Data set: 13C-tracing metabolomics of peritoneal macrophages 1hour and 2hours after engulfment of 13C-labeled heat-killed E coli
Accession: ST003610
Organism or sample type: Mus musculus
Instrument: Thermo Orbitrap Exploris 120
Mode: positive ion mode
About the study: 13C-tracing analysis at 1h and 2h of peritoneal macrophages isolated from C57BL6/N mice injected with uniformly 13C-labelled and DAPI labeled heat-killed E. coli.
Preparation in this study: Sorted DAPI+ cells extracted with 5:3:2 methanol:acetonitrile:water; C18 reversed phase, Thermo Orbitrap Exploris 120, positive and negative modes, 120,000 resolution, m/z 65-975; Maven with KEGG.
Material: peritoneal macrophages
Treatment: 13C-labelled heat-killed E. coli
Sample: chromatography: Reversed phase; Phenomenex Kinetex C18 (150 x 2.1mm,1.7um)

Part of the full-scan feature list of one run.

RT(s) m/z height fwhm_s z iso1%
144 121.064 5.2e4 11 - -
144 86.097 4.9e4 6 - -
144 97.515 4.6e4 2 - -
144 108.081 5.5e4 31 - -
145 283.263 5.5e4 7 - -
145 339.345 6.6e5 3 - -
145 768.492 1.2e5 24 - -
145 508.304 8.0e4 3 - -
145 794.508 7.8e4 14 - -
145 818.569 4.3e4 13 - -
146 755.540 2.4e5 35 - -
146 483.377 6.3e5 4 2 53
146 488.332 2.2e5 2 2 44
146 773.529 1.3e5 19 - -
146 722.507 7.1e4 3 - -
146 120.026 4.9e4 2 - -
146 485.854 7.1e5 3 2 52
146 169.145 2.7e5 3 - -
146 181.145 1.9e5 2 - -
146 208.156 1.2e5 2 - -
146 678.479 1.1e5 2 - -
146 769.495 7.5e4 19 - -
146 171.160 5.6e4 26 - -
146 822.522 4.6e4 6 - -
146 112.087 7.0e5 6 - -
146 167.129 3.8e5 9 - -
146 155.129 3.6e5 5 - -
146 138.103 3.5e5 4 - -
146 165.113 3.5e5 9 - -
146 140.118 2.9e5 4 - -
146 194.140 2.0e5 3 - -
146 125.107 1.7e5 4 - -
146 154.134 1.5e5 4 - -
146 206.140 1.4e5 2 - -
146 180.124 1.3e5 4 - -
146 948.720 1.1e5 3 1 56
146 119.082 7.9e4 13 - -
146 222.171 7.8e4 21 - -
146 156.150 7.8e4 11 - -
146 726.506 7.3e4 17 - -
146 221.151 5.7e4 11 - -
146 183.124 5.6e4 10 - -
146 168.113 4.7e4 7 - -
146 180.149 4.3e4 9 - -
146 474.864 4.3e4 2 - -
147 704.524 2.4e5 26 1 46
147 95.061 1.7e5 8 - -
147 634.453 1.4e5 2 1 37
147 107.061 1.1e5 2 - -
147 546.356 5.8e4 5 - -
147 795.512 5.5e4 11 - -
147 86.060 5.0e4 3 - -
147 717.455 4.7e4 1 - -
147 97.076 9.0e5 4 1 3
147 754.537 5.6e5 35 - -
147 790.574 3.1e5 33 1 53
147 816.589 2.2e5 32 1 53
147 74.060 1.9e5 3 - -
147 96.056 7.0e4 18 - -
147 748.528 5.0e4 5 - -
147 460.280 3.4e5 4 1 24
147 482.262 8.4e4 4 - -
147 127.123 6.1e4 9 - -
147 130.098 5.7e4 13 - -
147 124.051 5.6e4 11 - -
147 353.801 5.2e4 12 - -
147 590.427 1.7e5 2 1 30
147 595.382 4.9e4 1 - -
148 463.841 2.4e5 3 2 61
148 546.400 1.5e5 2 1 35
148 909.649 5.5e4 3 - -
148 551.356 5.0e4 2 - -
148 217.120 4.9e4 12 - -
148 904.694 1.7e5 3 1 52
148 466.319 1.3e5 4 2 47
148 502.374 1.4e5 2 - -
148 507.329 1.2e5 2 - -
148 542.427 5.1e4 2 - -
148 496.340 4.6e5 6 1 26
148 125.071 1.5e5 1 - -
148 458.348 1.1e5 2 - -
148 463.303 1.0e5 2 - -
148 375.251 4.7e4 2 - -
148 498.400 4.5e4 1 - -
149 530.348 2.4e5 2 1 37
149 507.272 1.9e5 2 1 42
149 518.322 1.7e5 6 - -
149 502.317 1.2e5 2 - -
149 419.277 9.0e4 2 - -
149 414.322 7.3e4 2 - -
149 190.135 2.3e5 1 - -
149 572.371 6.4e4 3 - -
149 485.290 6.0e4 1 - -
149 772.526 2.8e5 19 - -
149 757.557 2.0e5 29 - -
149 409.183 4.4e4 12 - -
150 383.101 6.2e4 4 - -
150 366.322 4.5e4 1 - -
150 359.126 6.7e4 2 - -
150 865.623 5.8e4 4 - -
